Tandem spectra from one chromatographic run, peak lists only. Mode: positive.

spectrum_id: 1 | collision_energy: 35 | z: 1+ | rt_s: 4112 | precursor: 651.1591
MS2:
mass=271.1489;height=100
mass=343.2017;height=1
mass=367.1306;height=2
mass=403.0554;height=3
mass=433.2365;height=3
mass=461.4097;height=1
mass=475.2229;height=3
mass=501.2159;height=3
mass=519.1371;height=71
mass=549.5559;height=2
mass=565.2201;height=9
mass=607.3359;height=2
mass=632.6114;height=3
mass=633.4534;height=3

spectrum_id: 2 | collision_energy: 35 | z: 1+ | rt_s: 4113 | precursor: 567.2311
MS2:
mass=418.6960;height=6
mass=419.3635;height=69
mass=437.2768;height=11
mass=462.7078;height=4
mass=463.3310;height=7
mass=490.2497;height=6
mass=491.3262;height=54
mass=502.3199;height=5
mass=505.2354;height=4
mass=521.3065;height=5
mass=523.2104;height=22
mass=531.3182;height=7
mass=548.4448;height=23
mass=549.4258;height=100

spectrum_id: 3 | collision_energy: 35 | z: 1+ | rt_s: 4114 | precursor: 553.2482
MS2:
mass=201.0596;height=4
mass=277.1411;height=99
mass=278.1673;height=74
mass=279.2771;height=100
mass=313.2140;height=4
mass=321.0774;height=5
mass=405.3698;height=13
mass=406.3655;height=27
mass=407.3937;height=55
mass=424.0924;height=9
mass=425.0638;height=27
mass=478.4372;height=11
mass=479.4041;height=13
mass=537.3274;height=12

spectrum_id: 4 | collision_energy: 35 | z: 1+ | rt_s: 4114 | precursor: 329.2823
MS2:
mass=250.7448;height=2
mass=253.0928;height=2
mass=288.0135;height=1
mass=293.2976;height=5
mass=310.2513;height=12
mass=311.3736;height=100

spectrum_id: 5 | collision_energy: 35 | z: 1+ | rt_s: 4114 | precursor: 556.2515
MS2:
mass=277.1501;height=72
mass=278.1166;height=52
mass=279.1358;height=100
mass=280.2595;height=69
mass=406.4243;height=13
mass=407.3498;height=40
mass=408.3119;height=45
mass=424.4263;height=7
mass=425.0806;height=17
mass=426.1790;height=17
mass=479.2345;height=5
mass=480.3914;height=19
mass=537.5067;height=8
mass=538.4307;height=6

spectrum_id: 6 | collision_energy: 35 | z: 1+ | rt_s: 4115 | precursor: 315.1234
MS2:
mass=120.9185;height=33
mass=163.0619;height=5
mass=227.1777;height=5
mass=246.2350;height=5
mass=249.2332;height=5
mass=269.1956;height=7
mass=273.0777;height=19
mass=273.8329;height=19
mass=283.2958;height=24
mass=286.1677;height=9
mass=287.2898;height=10
mass=297.3517;height=100
mass=300.1522;height=7
mass=306.2131;height=5

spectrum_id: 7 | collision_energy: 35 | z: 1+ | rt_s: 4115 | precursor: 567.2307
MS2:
mass=387.3670;height=5
mass=419.3002;height=61
mass=435.3266;height=5
mass=436.1625;height=4
mass=437.1923;height=8
mass=445.2192;height=6
mass=463.2266;height=10
mass=490.3016;height=7
mass=491.3454;height=46
mass=523.3707;height=16
mass=529.5095;height=5
mass=548.3482;height=12
mass=549.3323;height=100
mass=558.1024;height=5

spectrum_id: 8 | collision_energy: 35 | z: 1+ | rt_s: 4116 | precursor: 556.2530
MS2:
mass=277.0722;height=79
mass=278.0976;height=66
mass=279.1841;height=100
mass=280.1578;height=71
mass=313.2011;height=6
mass=407.3446;height=35
mass=408.3815;height=45
mass=424.9761;height=35
mass=426.1584;height=22
mass=479.4528;height=10
mass=480.3303;height=16
mass=491.1479;height=7
mass=537.5841;height=12
mass=538.4738;height=13

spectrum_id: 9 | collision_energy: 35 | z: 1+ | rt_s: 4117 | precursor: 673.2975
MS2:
mass=363.3228;height=1
mass=493.2227;height=2
mass=511.1928;height=17
mass=565.3478;height=1
mass=623.2101;height=3
mass=640.3215;height=7
mass=641.3243;height=100
mass=655.1998;height=2

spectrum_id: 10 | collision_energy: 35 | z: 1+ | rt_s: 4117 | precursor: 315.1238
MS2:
mass=120.9736;height=35
mass=183.1279;height=4
mass=203.1295;height=5
mass=212.2014;height=6
mass=221.1424;height=5
mass=222.0492;height=5
mass=259.2245;height=5
mass=283.2781;height=45
mass=284.2118;height=6
mass=286.7873;height=16
mass=297.2365;height=100
mass=303.3138;height=7
mass=305.3110;height=6
mass=306.1830;height=5

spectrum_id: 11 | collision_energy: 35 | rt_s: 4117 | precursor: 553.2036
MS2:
mass=171.0421;height=1
mass=181.0909;height=1
mass=201.1491;height=3
mass=243.2158;height=2
mass=259.2019;height=1
mass=277.0699;height=100
mass=278.2257;height=2
mass=311.1795;height=3
mass=319.3200;height=2
mass=405.2678;height=28
mass=422.2436;height=2
mass=423.0708;height=13
mass=477.3712;height=8
mass=535.2302;height=4

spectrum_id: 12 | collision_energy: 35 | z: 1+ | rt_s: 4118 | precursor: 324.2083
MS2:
mass=212.0851;height=3
mass=268.1475;height=100

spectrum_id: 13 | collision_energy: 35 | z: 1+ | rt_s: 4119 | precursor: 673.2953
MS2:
mass=510.4755;height=2
mass=511.2265;height=15
mass=565.4221;height=2
mass=623.3243;height=3
mass=641.1940;height=100
mass=655.3719;height=1

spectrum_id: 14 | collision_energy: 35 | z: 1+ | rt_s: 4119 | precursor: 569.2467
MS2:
mass=179.0280;height=10
mass=309.2222;height=15
mass=327.1209;height=18
mass=403.3541;height=17
mass=407.1121;height=8
mass=420.2759;height=10
mass=421.2646;height=40
mass=439.3146;height=20
mass=475.3466;height=9
mass=492.3663;height=15
mass=493.4186;height=12
mass=550.3335;height=33
mass=551.2769;height=100
mass=559.4172;height=8

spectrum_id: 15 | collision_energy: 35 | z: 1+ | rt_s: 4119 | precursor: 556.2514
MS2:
mass=277.2115;height=71
mass=278.2031;height=67
mass=279.1575;height=100
mass=280.2676;height=77
mass=406.7244;height=22
mass=407.3371;height=43
mass=408.3443;height=41
mass=425.1281;height=31
mass=426.1001;height=23
mass=479.3253;height=17
mass=480.3900;height=21
mass=537.3952;height=13
mass=538.2303;height=13
mass=547.0475;height=11

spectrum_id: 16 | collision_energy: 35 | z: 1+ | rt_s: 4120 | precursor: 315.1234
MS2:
mass=120.9649;height=31
mass=184.9757;height=4
mass=203.2268;height=4
mass=225.1160;height=5
mass=229.9265;height=4
mass=237.1777;height=5
mass=269.0356;height=11
mass=273.2005;height=4
mass=279.3049;height=3
mass=283.2313;height=27
mass=287.2044;height=10
mass=296.3438;height=35
mass=297.2634;height=100
mass=300.3582;height=5

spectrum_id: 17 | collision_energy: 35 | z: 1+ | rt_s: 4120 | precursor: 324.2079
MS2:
mass=212.0391;height=4
mass=268.1576;height=100

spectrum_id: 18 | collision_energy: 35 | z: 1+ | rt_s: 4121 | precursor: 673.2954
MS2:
mass=493.3009;height=1
mass=510.2497;height=1
mass=511.2685;height=12
mass=565.3118;height=1
mass=623.3235;height=2
mass=641.1746;height=100

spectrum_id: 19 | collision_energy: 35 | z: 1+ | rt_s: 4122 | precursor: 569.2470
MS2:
mass=309.1424;height=28
mass=327.1955;height=18
mass=389.4124;height=10
mass=403.3825;height=14
mass=404.8680;height=7
mass=421.3602;height=42
mass=439.2424;height=17
mass=492.1269;height=7
mass=493.4124;height=13
mass=504.1426;height=7
mass=550.4370;height=26
mass=551.4138;height=100
mass=559.5617;height=21
mass=560.6447;height=9

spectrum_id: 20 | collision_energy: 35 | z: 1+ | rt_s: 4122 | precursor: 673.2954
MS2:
mass=511.2383;height=14
mass=512.3433;height=7
mass=565.4301;height=1
mass=566.4050;height=1
mass=623.3079;height=4
mass=624.4442;height=2
mass=641.2339;height=100
mass=642.3285;height=57

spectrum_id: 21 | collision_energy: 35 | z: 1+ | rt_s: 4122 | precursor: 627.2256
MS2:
mass=365.2822;height=18
mass=443.2466;height=60
mass=461.2260;height=58
mass=478.2654;height=100
mass=479.3118;height=76
mass=488.5894;height=30
mass=496.4491;height=20
mass=497.4026;height=49
mass=505.5013;height=16
mass=551.5150;height=18
mass=561.5032;height=16
mass=595.4161;height=15
mass=608.7610;height=35
mass=609.4326;height=30

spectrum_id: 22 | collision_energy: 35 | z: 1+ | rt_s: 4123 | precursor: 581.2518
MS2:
mass=301.1559;height=18
mass=369.1385;height=10
mass=387.2047;height=24
mass=406.3646;height=10
mass=411.1778;height=14
mass=413.1489;height=14
mass=429.2288;height=10
mass=433.2159;height=56
mass=434.3287;height=15
mass=451.2358;height=20
mass=521.2370;height=13
mass=535.3610;height=13
mass=563.2667;height=100
mass=564.3870;height=29

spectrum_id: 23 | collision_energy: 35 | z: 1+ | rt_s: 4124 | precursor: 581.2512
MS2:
mass=281.1192;height=8
mass=301.0774;height=14
mass=369.2069;height=10
mass=387.3054;height=23
mass=406.3593;height=8
mass=411.1499;height=13
mass=413.2958;height=14
mass=429.3015;height=12
mass=433.2590;height=60
mass=451.1540;height=16
mass=521.4112;height=8
mass=535.2637;height=12
mass=545.3447;height=8
mass=563.2187;height=100

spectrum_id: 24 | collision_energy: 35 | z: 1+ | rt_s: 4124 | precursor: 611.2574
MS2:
mass=317.3213;height=3
mass=403.2942;height=4
mass=405.0433;height=4
mass=421.3250;height=15
mass=462.7425;height=2
mass=463.3674;height=21
mass=481.0899;height=7
mass=507.3604;height=8
mass=534.6432;height=7
mass=535.3030;height=100
mass=550.7004;height=3
mass=551.3802;height=25
mass=565.5273;height=4
mass=593.2014;height=22

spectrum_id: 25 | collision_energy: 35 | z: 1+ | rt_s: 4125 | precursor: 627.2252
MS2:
mass=241.0166;height=4
mass=320.2934;height=4
mass=443.2154;height=26
mass=460.9208;height=18
mass=474.2778;height=5
mass=477.3822;height=29
mass=478.3692;height=100
mass=479.3461;height=57
mass=488.7155;height=14
mass=496.2950;height=5
mass=497.2537;height=10
mass=551.4163;height=9
mass=609.3004;height=20
mass=617.7331;height=14

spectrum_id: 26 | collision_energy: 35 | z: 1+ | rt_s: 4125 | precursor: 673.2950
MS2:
mass=511.2386;height=13
mass=512.2458;height=7
mass=565.3357;height=1
mass=623.2267;height=3
mass=624.3546;height=2
mass=641.2820;height=100
mass=642.2797;height=73
mass=655.5770;height=1

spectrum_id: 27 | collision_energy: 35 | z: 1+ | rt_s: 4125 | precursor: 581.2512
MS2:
mass=301.0755;height=12
mass=369.1418;height=12
mass=387.1851;height=26
mass=406.2437;height=10
mass=411.1792;height=15
mass=413.1403;height=16
mass=429.2167;height=12
mass=433.2601;height=52
mass=434.3374;height=18
mass=451.3162;height=20
mass=535.2890;height=12
mass=545.2639;height=9
mass=563.2427;height=100
mass=564.2900;height=29

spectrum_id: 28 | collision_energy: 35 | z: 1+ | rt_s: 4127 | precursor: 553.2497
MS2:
mass=181.0822;height=1
mass=201.0870;height=2
mass=243.1475;height=2
mass=259.3026;height=1
mass=277.1111;height=100
mass=278.1208;height=2
mass=311.1978;height=3
mass=319.3027;height=2
mass=373.2568;height=1
mass=405.3087;height=33
mass=423.2220;height=12
mass=477.2385;height=10
mass=535.2844;height=4

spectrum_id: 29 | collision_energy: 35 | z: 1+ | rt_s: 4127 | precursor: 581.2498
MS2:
mass=281.2324;height=12
mass=301.1400;height=17
mass=369.2463;height=12
mass=387.1724;height=29
mass=406.3238;height=11
mass=411.1678;height=14
mass=413.2554;height=16
mass=429.3312;height=11
mass=433.2599;height=67
mass=451.2505;height=22
mass=521.2933;height=16
mass=535.3718;height=17
mass=562.7264;height=20
mass=563.3373;height=100

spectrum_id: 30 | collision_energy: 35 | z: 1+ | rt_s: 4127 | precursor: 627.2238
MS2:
mass=365.2498;height=3
mass=443.2834;height=8
mass=460.7310;height=5
mass=461.3549;height=2
mass=476.5815;height=3
mass=477.3380;height=24
mass=478.3215;height=100
mass=479.3033;height=59
mass=488.3789;height=2
mass=496.1796;height=8
mass=497.2480;height=6
mass=551.4780;height=4
mass=608.2752;height=5
mass=609.3207;height=5

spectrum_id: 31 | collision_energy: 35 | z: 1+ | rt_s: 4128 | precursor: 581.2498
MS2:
mass=301.1184;height=13
mass=369.1911;height=11
mass=387.2124;height=25
mass=406.2928;height=10
mass=411.1868;height=15
mass=413.1556;height=16
mass=429.3054;height=12
mass=433.2321;height=52
mass=434.2877;height=17
mass=451.3149;height=18
mass=521.2669;height=13
mass=535.3280;height=12
mass=563.2693;height=100
mass=564.2540;height=29

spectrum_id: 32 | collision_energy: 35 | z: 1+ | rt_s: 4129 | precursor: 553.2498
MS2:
mass=181.0047;height=2
mass=200.9638;height=4
mass=243.2722;height=1
mass=277.1227;height=100
mass=278.1950;height=1
mass=311.1902;height=3
mass=319.2116;height=2
mass=404.4901;height=5
mass=405.3212;height=42
mass=422.3298;height=3
mass=423.2422;height=14
mass=476.5533;height=1
mass=477.3207;height=9
mass=535.3912;height=5

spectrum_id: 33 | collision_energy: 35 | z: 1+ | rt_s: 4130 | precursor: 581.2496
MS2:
mass=281.1922;height=9
mass=301.1738;height=16
mass=367.1179;height=7
mass=369.1149;height=10
mass=387.2250;height=20
mass=406.2884;height=10
mass=411.2157;height=13
mass=413.1444;height=13
mass=429.2225;height=9
mass=433.2170;height=58
mass=451.3408;height=15
mass=521.2935;height=12
mass=535.3755;height=16
mass=563.2033;height=100

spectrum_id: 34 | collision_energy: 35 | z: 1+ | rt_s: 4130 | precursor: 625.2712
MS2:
mass=219.1283;height=1
mass=253.1223;height=2
mass=319.2515;height=1
mass=476.5438;height=11
mass=477.3240;height=100
mass=495.2643;height=3
mass=607.4136;height=2

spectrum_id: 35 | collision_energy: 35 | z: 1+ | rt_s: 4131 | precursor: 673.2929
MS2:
mass=495.3726;height=2
mass=512.0947;height=4
mass=513.2457;height=16
mass=624.3455;height=1
mass=625.4118;height=3
mass=642.2627;height=36
mass=643.2783;height=100
mass=657.2828;height=1

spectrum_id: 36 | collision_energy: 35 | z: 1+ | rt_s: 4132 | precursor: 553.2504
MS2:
mass=181.0182;height=2
mass=200.9531;height=3
mass=243.2552;height=2
mass=259.2087;height=2
mass=277.0921;height=100
mass=311.2136;height=4
mass=319.2692;height=3
mass=373.4098;height=2
mass=405.3692;height=48
mass=422.2419;height=4
mass=423.1031;height=18
mass=477.2583;height=12
mass=534.8026;height=3
mass=535.5080;height=4

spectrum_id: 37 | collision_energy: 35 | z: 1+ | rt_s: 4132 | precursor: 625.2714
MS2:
mass=219.1924;height=1
mass=253.1367;height=2
mass=319.2094;height=1
mass=383.1476;height=1
mass=459.1830;height=1
mass=477.3131;height=100
mass=495.2935;height=3
mass=607.3416;height=2

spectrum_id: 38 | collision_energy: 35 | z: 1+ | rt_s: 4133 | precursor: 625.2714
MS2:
mass=219.1682;height=1
mass=253.1772;height=1
mass=319.3074;height=1
mass=383.2178;height=2
mass=477.3395;height=100
mass=478.3234;height=32
mass=495.2039;height=5
mass=607.3063;height=1

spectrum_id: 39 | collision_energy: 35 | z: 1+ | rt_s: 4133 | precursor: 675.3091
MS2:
mass=311.1140;height=2
mass=495.3417;height=3
mass=512.4946;height=5
mass=513.2650;height=16
mass=567.3060;height=2
mass=599.3702;height=1
mass=624.6054;height=2
mass=625.4255;height=3
mass=641.5995;height=2
mass=642.2504;height=25
mass=643.2800;height=100
mass=657.3122;height=1

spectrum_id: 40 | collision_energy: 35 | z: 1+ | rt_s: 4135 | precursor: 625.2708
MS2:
mass=219.0783;height=1
mass=253.1536;height=2
mass=383.2380;height=1
mass=477.3170;height=100
mass=478.2747;height=26
mass=495.1135;height=5
mass=607.3610;height=2

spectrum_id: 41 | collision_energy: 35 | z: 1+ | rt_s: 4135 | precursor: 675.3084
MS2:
mass=311.1837;height=1
mass=495.3062;height=4
mass=513.1698;height=20
mass=567.3968;height=2
mass=625.3188;height=4
mass=642.4531;height=33
mass=643.2883;height=100

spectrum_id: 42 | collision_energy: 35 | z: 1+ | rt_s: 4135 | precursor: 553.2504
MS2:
mass=201.0892;height=3
mass=259.2964;height=2
mass=277.1369;height=100
mass=278.1538;height=13
mass=311.1700;height=4
mass=405.2590;height=61
mass=406.3378;height=16
mass=423.0664;height=29
mass=424.1884;height=5
mass=451.4255;height=2
mass=477.2733;height=11
mass=478.2889;height=3
mass=535.3235;height=6
mass=536.3590;height=2

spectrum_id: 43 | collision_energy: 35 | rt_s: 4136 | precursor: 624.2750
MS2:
mass=382.1126;height=2
mass=476.2704;height=100
mass=477.2903;height=42
mass=494.3031;height=4
mass=495.2178;height=2
mass=606.4246;height=3

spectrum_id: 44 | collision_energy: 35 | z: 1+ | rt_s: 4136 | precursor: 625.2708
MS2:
mass=219.1121;height=2
mass=253.1760;height=1
mass=477.3030;height=24
mass=478.3131;height=100
mass=479.3065;height=66
mass=495.4578;height=2
mass=496.2458;height=4
mass=497.1909;height=2
mass=608.3624;height=2
mass=609.3354;height=3

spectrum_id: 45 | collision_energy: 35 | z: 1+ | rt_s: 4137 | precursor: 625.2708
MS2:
mass=219.1710;height=2
mass=253.0804;height=2
mass=319.2316;height=1
mass=383.1350;height=2
mass=477.3056;height=100
mass=478.2945;height=41
mass=495.1365;height=5
mass=496.2429;height=1
mass=607.3149;height=2

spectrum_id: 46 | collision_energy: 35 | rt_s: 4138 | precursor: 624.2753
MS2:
mass=218.0529;height=2
mass=252.1019;height=2
mass=318.1750;height=1
mass=319.2318;height=1
mass=382.1689;height=2
mass=476.3207;height=100
mass=477.3581;height=52
mass=494.2517;height=3
mass=495.1658;height=2
mass=605.3792;height=1
mass=606.2916;height=4

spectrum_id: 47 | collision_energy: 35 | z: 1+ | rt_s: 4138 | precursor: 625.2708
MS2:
mass=219.1490;height=2
mass=253.1147;height=1
mass=476.7379;height=1
mass=477.3429;height=23
mass=478.2975;height=100
mass=479.2823;height=43
mass=495.1050;height=1
mass=496.1824;height=5
mass=497.2050;height=2
mass=608.3082;height=2
mass=609.3609;height=2

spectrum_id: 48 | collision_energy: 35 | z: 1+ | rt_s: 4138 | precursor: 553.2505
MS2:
mass=181.0417;height=10
mass=277.1212;height=12
mass=278.1340;height=8
mass=311.0877;height=5
mass=321.2253;height=3
mass=405.4844;height=4
mass=406.4746;height=22
mass=407.2825;height=100
mass=424.1783;height=8
mass=425.1897;height=51
mass=478.2663;height=2
mass=479.3727;height=14
mass=536.8903;height=5
mass=537.5285;height=11

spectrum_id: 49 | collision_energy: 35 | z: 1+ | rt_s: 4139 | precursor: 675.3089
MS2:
mass=311.0913;height=2
mass=495.2795;height=4
mass=496.3272;height=1
mass=513.1572;height=13
mass=514.2706;height=8
mass=567.4298;height=1
mass=568.4860;height=1
mass=599.1953;height=1
mass=625.2458;height=3
mass=626.2409;height=1
mass=643.3124;height=100
mass=644.3439;height=63
mass=657.3371;height=1
mass=658.1899;height=1

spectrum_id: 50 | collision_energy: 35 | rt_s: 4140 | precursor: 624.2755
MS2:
mass=382.1677;height=1
mass=476.3133;height=100
mass=477.3184;height=50
mass=494.1812;height=4
mass=495.1934;height=2
mass=605.4819;height=2
mass=606.3293;height=3

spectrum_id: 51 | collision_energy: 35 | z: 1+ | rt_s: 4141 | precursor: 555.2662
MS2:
mass=162.9232;height=2
mass=181.0323;height=10
mass=245.2222;height=2
mass=277.1989;height=3
mass=311.0949;height=6
mass=321.2126;height=2
mass=407.3057;height=100
mass=408.3801;height=21
mass=425.1487;height=67
mass=426.2039;height=9
mass=479.2894;height=14
mass=480.2845;height=4
mass=537.3712;height=9
mass=538.3382;height=3

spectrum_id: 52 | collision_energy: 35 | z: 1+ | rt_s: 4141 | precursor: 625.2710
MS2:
mass=219.1216;height=1
mass=253.1193;height=1
mass=477.3489;height=23
mass=478.2895;height=100
mass=479.3693;height=50
mass=495.2355;height=1
mass=496.2075;height=4
mass=497.2595;height=1
mass=608.3344;height=2
mass=609.3525;height=1

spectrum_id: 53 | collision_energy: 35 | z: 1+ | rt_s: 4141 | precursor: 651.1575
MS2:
mass=271.1688;height=100
mass=356.8719;height=1
mass=403.2271;height=2
mass=433.2452;height=5
mass=475.0837;height=2
mass=485.4230;height=1
mass=519.1808;height=75
mass=530.2755;height=1
mass=565.2086;height=4
mass=606.8796;height=2
mass=632.4554;height=3
mass=633.3677;height=7

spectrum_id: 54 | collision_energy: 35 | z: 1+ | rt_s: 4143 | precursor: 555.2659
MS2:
mass=163.0222;height=2
mass=180.9819;height=8
mass=245.3042;height=1
mass=277.1846;height=4
mass=311.1293;height=4
mass=321.1569;height=2
mass=407.2405;height=100
mass=408.2549;height=1
mass=424.3300;height=6
mass=425.1802;height=41
mass=478.5155;height=2
mass=479.3321;height=12
mass=537.4359;height=6

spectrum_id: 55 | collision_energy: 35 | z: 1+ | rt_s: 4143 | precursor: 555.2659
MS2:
mass=163.0542;height=1
mass=181.0108;height=8
mass=245.2346;height=1
mass=277.2015;height=3
mass=311.2449;height=4
mass=321.1960;height=2
mass=407.3038;height=100
mass=408.3165;height=10
mass=425.1832;height=61
mass=426.1640;height=5
mass=479.2960;height=13
mass=480.4122;height=2
mass=537.3463;height=7
mass=538.3671;height=1

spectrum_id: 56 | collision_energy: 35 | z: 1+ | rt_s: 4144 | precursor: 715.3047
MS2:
mass=227.0497;height=3
mass=239.0146;height=16
mass=257.1381;height=5
mass=275.0478;height=31
mass=404.6673;height=12
mass=405.3679;height=72
mass=423.1177;height=28
mass=630.4097;height=4
mass=631.3634;height=36
mass=660.5008;height=3
mass=661.3448;height=12
mass=679.2927;height=15
mass=696.6602;height=39
mass=697.3834;height=100

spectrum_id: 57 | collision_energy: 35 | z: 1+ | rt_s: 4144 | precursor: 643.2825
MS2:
mass=301.3152;height=1
mass=333.2488;height=3
mass=409.3364;height=5
mass=463.2388;height=4
mass=495.2443;height=83
mass=495.9818;height=1
mass=512.7800;height=22
mass=513.3995;height=100
mass=514.3736;height=2
mass=567.3315;height=27
mass=625.3848;height=6

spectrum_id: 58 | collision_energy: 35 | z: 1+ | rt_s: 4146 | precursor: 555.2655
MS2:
mass=163.0357;height=2
mass=181.1034;height=8
mass=277.1735;height=3
mass=311.2213;height=6
mass=321.2131;height=2
mass=407.3276;height=100
mass=408.3736;height=6
mass=425.1808;height=60
mass=426.0830;height=2
mass=479.2774;height=14
mass=537.3450;height=6
mass=538.4648;height=1

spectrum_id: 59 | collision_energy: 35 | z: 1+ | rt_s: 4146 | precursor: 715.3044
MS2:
mass=227.0792;height=2
mass=239.0861;height=10
mass=257.1419;height=4
mass=275.1987;height=21
mass=405.1849;height=65
mass=423.2993;height=18
mass=553.2564;height=1
mass=631.1975;height=30
mass=660.6576;height=3
mass=661.4282;height=9
mass=678.6685;height=4
mass=679.3701;height=10
mass=696.2471;height=18
mass=697.2051;height=100

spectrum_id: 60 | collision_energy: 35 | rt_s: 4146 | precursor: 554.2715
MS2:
mass=179.9506;height=7
mass=277.2380;height=30
mass=278.2482;height=5
mass=405.2518;height=67
mass=406.3013;height=100
mass=407.2632;height=33
mass=423.3739;height=17
mass=424.1974;height=44
mass=425.2472;height=18
mass=477.2890;height=8
mass=478.3018;height=16
mass=479.3155;height=5
mass=535.2877;height=7
mass=536.3904;height=8

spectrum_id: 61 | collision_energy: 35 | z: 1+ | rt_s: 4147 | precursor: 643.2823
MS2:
mass=333.3077;height=1
mass=409.2689;height=3
mass=463.3345;height=3
mass=494.1992;height=2
mass=495.2674;height=52
mass=513.2670;height=100
mass=567.2861;height=20
mass=577.6605;height=1
mass=625.3271;height=3

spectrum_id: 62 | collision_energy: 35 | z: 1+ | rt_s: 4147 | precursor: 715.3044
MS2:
mass=239.1245;height=11
mass=257.1100;height=4
mass=275.0247;height=31
mass=405.2791;height=59
mass=406.3296;height=10
mass=423.0709;height=26
mass=424.2336;height=3
mass=631.2422;height=26
mass=632.3898;height=6
mass=661.2828;height=11
mass=679.1711;height=10
mass=680.2695;height=3
mass=697.2474;height=100
mass=698.2786;height=25

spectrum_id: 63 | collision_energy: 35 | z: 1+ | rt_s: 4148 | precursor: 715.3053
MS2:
mass=239.0357;height=11
mass=257.0694;height=7
mass=275.0363;height=32
mass=404.4661;height=11
mass=405.3970;height=66
mass=422.3394;height=5
mass=423.1566;height=21
mass=630.5663;height=6
mass=631.3818;height=27
mass=661.4421;height=13
mass=678.5630;height=4
mass=679.2757;height=12
mass=696.4025;height=21
mass=697.3467;height=100

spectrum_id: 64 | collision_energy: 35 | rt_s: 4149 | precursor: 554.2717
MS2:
mass=180.0306;height=9
mass=277.2122;height=27
mass=310.1433;height=7
mass=405.2786;height=64
mass=406.2693;height=100
mass=407.2358;height=38
mass=423.1138;height=14
mass=424.1833;height=50
mass=425.2195;height=18
mass=477.3762;height=8
mass=478.3065;height=14
mass=479.3311;height=7
mass=535.3342;height=6
mass=536.4239;height=7

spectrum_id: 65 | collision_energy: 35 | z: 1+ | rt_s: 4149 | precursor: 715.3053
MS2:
mass=239.0567;height=10
mass=257.0277;height=6
mass=275.0932;height=32
mass=405.2748;height=60
mass=406.2786;height=8
mass=423.1606;height=23
mass=424.1664;height=3
mass=631.2697;height=27
mass=632.3074;height=6
mass=661.3082;height=10
mass=662.3767;height=2
mass=679.2012;height=13
mass=697.2457;height=100
mass=698.2950;height=18

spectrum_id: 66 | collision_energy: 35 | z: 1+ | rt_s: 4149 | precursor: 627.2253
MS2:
mass=219.1149;height=2
mass=277.2755;height=2
mass=320.2841;height=1
mass=365.2280;height=2
mass=383.3263;height=2
mass=443.3428;height=1
mass=461.0105;height=1
mass=477.2937;height=20
mass=478.3028;height=100
mass=479.3801;height=44
mass=496.2687;height=4
mass=497.2905;height=3
mass=608.3931;height=2
mass=609.3411;height=4

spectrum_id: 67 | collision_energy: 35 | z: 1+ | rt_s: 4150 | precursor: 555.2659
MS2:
mass=181.0438;height=8
mass=182.0386;height=3
mass=311.1497;height=4
mass=312.1830;height=2
mass=407.3054;height=25
mass=408.3116;height=100
mass=409.3168;height=34
mass=425.1295;height=16
mass=426.1658;height=64
mass=427.2541;height=17
mass=480.2385;height=16
mass=481.3548;height=6
mass=538.3633;height=7
mass=539.4163;height=2

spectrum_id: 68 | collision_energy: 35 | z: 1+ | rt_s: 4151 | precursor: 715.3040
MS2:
mass=239.1000;height=7
mass=256.9686;height=4
mass=275.0936;height=25
mass=405.2863;height=55
mass=406.3223;height=6
mass=423.0972;height=24
mass=424.0822;height=2
mass=631.2856;height=22
mass=632.3111;height=3
mass=661.2983;height=9
mass=662.2971;height=2
mass=679.2051;height=13
mass=697.2221;height=100
mass=698.2227;height=14

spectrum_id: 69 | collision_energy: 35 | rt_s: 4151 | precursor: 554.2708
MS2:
mass=180.0206;height=5
mass=180.9773;height=4
mass=277.1680;height=22
mass=405.2786;height=74
mass=406.2953;height=100
mass=407.3688;height=34
mass=423.0996;height=12
mass=424.1829;height=39
mass=425.2211;height=13
mass=477.2534;height=7
mass=478.3034;height=9
mass=479.3156;height=5
mass=535.3626;height=5
mass=536.4044;height=5

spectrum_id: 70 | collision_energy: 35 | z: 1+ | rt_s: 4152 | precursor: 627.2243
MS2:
mass=253.0174;height=2
mass=365.1699;height=2
mass=405.3862;height=2
mass=461.2582;height=2
mass=477.5122;height=35
mass=478.3572;height=100
mass=479.3571;height=52
mass=496.1985;height=4
mass=497.2358;height=3
mass=506.4777;height=2
mass=551.5323;height=2
mass=591.1810;height=2
mass=608.3856;height=6
mass=609.3163;height=3

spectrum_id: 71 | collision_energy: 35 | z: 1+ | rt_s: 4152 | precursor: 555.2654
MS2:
mass=181.0025;height=8
mass=182.0550;height=3
mass=311.1703;height=4
mass=407.2762;height=26
mass=408.3212;height=100
mass=409.2762;height=35
mass=425.3726;height=22
mass=426.2056;height=56
mass=427.1532;height=19
mass=479.7093;height=4
mass=480.3419;height=15
mass=481.3218;height=7
mass=538.3676;height=6
mass=539.3060;height=3

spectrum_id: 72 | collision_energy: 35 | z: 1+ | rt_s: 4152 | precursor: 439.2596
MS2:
mass=191.1987;height=2
mass=267.0326;height=2
mass=269.0629;height=1
mass=285.1877;height=2
mass=349.2504;height=2
mass=365.3180;height=2
mass=393.2321;height=2
mass=403.3806;height=8
mass=407.1609;height=1
mass=421.2093;height=100
mass=430.2389;height=1

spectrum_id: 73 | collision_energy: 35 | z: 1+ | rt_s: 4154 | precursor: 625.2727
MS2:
mass=319.1494;height=1
mass=383.2001;height=1
mass=477.3055;height=100
mass=495.1541;height=4
mass=607.3507;height=3

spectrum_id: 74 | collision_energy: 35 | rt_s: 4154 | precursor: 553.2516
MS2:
mass=180.9883;height=2
mass=277.2142;height=19
mass=311.0958;height=4
mass=373.3207;height=3
mass=405.1896;height=100
mass=406.3301;height=4
mass=423.2505;height=15
mass=477.2645;height=12
mass=521.3133;height=1
mass=534.4379;height=3
mass=535.2969;height=4
mass=543.6308;height=1

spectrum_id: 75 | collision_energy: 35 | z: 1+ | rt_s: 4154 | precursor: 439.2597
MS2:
mass=241.0185;height=2
mass=267.1424;height=2
mass=285.1206;height=3
mass=365.1310;height=3
mass=393.2478;height=1
mass=403.3173;height=9
mass=420.6932;height=11
mass=421.3056;height=100
mass=429.8398;height=2

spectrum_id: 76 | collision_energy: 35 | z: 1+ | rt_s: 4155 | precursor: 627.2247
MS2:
mass=365.1439;height=6
mass=443.3405;height=6
mass=461.1666;height=3
mass=464.4825;height=3
mass=471.1724;height=3
mass=477.3336;height=21
mass=478.3076;height=100
mass=479.3732;height=48
mass=496.1084;height=3
mass=497.1184;height=8
mass=551.3211;height=6
mass=608.3925;height=7
mass=609.2340;height=8
mass=617.5490;height=4

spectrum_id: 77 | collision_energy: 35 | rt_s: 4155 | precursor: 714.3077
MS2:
mass=239.2094;height=6
mass=273.9689;height=13
mass=274.9742;height=22
mass=404.3204;height=46
mass=405.2880;height=29
mass=422.1050;height=19
mass=423.3045;height=7
mass=435.4138;height=5
mass=629.7679;height=5
mass=630.4030;height=29
mass=660.3000;height=17
mass=678.3133;height=15
mass=695.3360;height=9
mass=696.2563;height=100

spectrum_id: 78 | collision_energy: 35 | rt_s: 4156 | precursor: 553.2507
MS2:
mass=181.0605;height=1
mass=243.2309;height=1
mass=277.1700;height=15
mass=311.1580;height=5
mass=319.2001;height=2
mass=373.3607;height=1
mass=405.1914;height=100
mass=406.2999;height=3
mass=423.0441;height=12
mass=477.3168;height=8
mass=521.3109;height=1
mass=534.3297;height=2
mass=535.3599;height=6
mass=543.6596;height=1

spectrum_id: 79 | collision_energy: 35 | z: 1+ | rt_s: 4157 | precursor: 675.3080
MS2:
mass=297.0911;height=3
mass=311.1716;height=7
mass=315.1665;height=2
mass=333.2108;height=2
mass=365.2729;height=3
mass=495.3212;height=10
mass=513.2991;height=37
mass=527.2791;height=2
mass=545.2968;height=4
mass=567.4141;height=3
mass=599.2899;height=3
mass=625.3705;height=4
mass=642.7214;height=31
mass=643.3931;height=100

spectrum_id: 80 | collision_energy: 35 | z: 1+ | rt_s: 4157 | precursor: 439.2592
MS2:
mass=241.1418;height=1
mass=267.1060;height=1
mass=285.3313;height=2
mass=365.3024;height=2
mass=393.3524;height=1
mass=403.3713;height=6
mass=421.2950;height=100

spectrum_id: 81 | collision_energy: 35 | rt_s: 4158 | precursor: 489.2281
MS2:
mass=279.2511;height=5
mass=357.1801;height=2
mass=375.2920;height=2
mass=407.3032;height=1
mass=414.8033;height=2
mass=415.4389;height=8
mass=417.4171;height=7
mass=433.2365;height=1
mass=443.2392;height=95
mass=457.3459;height=2
mass=461.3653;height=100
mass=471.2165;height=45
mass=479.7261;height=13
mass=480.5042;height=2

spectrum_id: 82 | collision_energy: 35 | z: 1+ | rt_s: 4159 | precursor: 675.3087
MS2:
mass=311.1164;height=5
mass=315.1999;height=2
mass=333.1294;height=2
mass=494.5795;height=2
mass=495.4026;height=8
mass=512.5785;height=2
mass=513.2745;height=27
mass=544.7726;height=1
mass=545.4715;height=2
mass=567.4550;height=3
mass=599.4371;height=3
mass=625.3614;height=5
mass=643.1822;height=100
mass=657.3885;height=1

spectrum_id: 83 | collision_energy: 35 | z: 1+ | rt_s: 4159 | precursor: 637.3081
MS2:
mass=209.0869;height=10
mass=223.0556;height=5
mass=235.1316;height=4
mass=239.1155;height=6
mass=249.1397;height=5
mass=297.2527;height=11
mass=315.1751;height=22
mass=359.2651;height=72
mass=385.3055;height=17
mass=403.1893;height=21
mass=489.2747;height=13
mass=507.2147;height=100
mass=561.4581;height=13
mass=619.5112;height=8

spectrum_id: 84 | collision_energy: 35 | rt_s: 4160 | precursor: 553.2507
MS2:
mass=181.0531;height=2
mass=277.1984;height=18
mass=311.1556;height=5
mass=319.2404;height=2
mass=373.3526;height=3
mass=404.4081;height=12
mass=405.2447;height=100
mass=406.2582;height=2
mass=423.2760;height=14
mass=477.3107;height=9
mass=521.3529;height=2
mass=534.5848;height=2
mass=535.3648;height=6
mass=537.2153;height=2

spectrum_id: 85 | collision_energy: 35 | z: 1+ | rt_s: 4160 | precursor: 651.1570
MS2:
mass=271.1060;height=100
mass=385.3480;height=1
mass=403.2817;height=1
mass=433.2156;height=4
mass=475.1577;height=3
mass=499.2249;height=1
mass=503.4000;height=4
mass=519.1800;height=60
mass=565.1143;height=9
mass=576.8959;height=1
mass=632.5683;height=5
mass=633.4854;height=4

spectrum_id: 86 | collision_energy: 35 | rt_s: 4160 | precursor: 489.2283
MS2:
mass=279.1458;height=2
mass=357.2290;height=2
mass=360.3763;height=2
mass=397.3979;height=4
mass=399.3527;height=2
mass=415.3175;height=9
mass=417.4203;height=8
mass=443.2238;height=79
mass=457.3909;height=2
mass=460.8107;height=16
mass=461.4185;height=100
mass=471.1111;height=27
mass=472.0119;height=2
mass=479.7668;height=13

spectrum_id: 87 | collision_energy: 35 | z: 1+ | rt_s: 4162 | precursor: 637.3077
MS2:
mass=191.1790;height=6
mass=209.0966;height=12
mass=239.0365;height=8
mass=297.0797;height=9
mass=315.1400;height=23
mass=359.1734;height=77
mass=385.2261;height=18
mass=403.1689;height=24
mass=413.3060;height=5
mass=489.2240;height=14
mass=506.5978;height=14
mass=507.2945;height=100
mass=561.4299;height=16
mass=619.4214;height=7

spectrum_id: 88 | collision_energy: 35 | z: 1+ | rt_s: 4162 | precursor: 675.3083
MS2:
mass=311.1994;height=6
mass=315.1660;height=2
mass=333.3008;height=2
mass=365.0696;height=2
mass=409.2309;height=1
mass=495.3090;height=9
mass=512.4436;height=5
mass=513.3506;height=29
mass=545.2687;height=3
mass=567.4727;height=3
mass=599.3787;height=3
mass=625.3605;height=4
mass=642.3857;height=13
mass=643.2985;height=100

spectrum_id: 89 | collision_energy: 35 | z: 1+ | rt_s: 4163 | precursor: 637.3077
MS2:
mass=209.1438;height=8
mass=239.0665;height=5
mass=297.1403;height=7
mass=315.1102;height=18
mass=359.2079;height=58
mass=360.2794;height=13
mass=385.2722;height=13
mass=403.2112;height=16
mass=404.3328;height=4
mass=489.2594;height=14
mass=507.2885;height=100
mass=508.3256;height=20
mass=561.3841;height=11
mass=619.3997;height=5

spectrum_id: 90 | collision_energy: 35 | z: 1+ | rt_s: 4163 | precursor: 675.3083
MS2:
mass=311.1315;height=7
mass=315.1232;height=2
mass=495.2528;height=10
mass=496.2893;height=4
mass=513.2258;height=29
mass=514.3294;height=12
mass=527.1258;height=2
mass=545.0846;height=4
mass=599.4111;height=3
mass=600.4091;height=2
mass=625.4553;height=4
mass=626.4471;height=2
mass=643.2509;height=100
mass=644.2704;height=48

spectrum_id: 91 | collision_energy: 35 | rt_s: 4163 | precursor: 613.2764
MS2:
mass=395.2376;height=16
mass=401.2560;height=10
mass=407.1756;height=3
mass=419.2760;height=4
mass=427.1614;height=6
mass=465.2746;height=6
mass=527.3723;height=3
mass=533.3817;height=4
mass=545.3116;height=6
mass=549.3563;height=8
mass=559.2955;height=12
mass=563.3235;height=6
mass=577.3088;height=46
mass=595.2355;height=100

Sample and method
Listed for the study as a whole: Petroselinum crispum, blank sample
Acquired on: LTQ-FT (Thermo Fisher Scientific)
Sample: tissue: root; treatment: cultivation shelf grown, 15N labeled; organism: Petroselinum crispum
Data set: LC-MS analysis of parsley
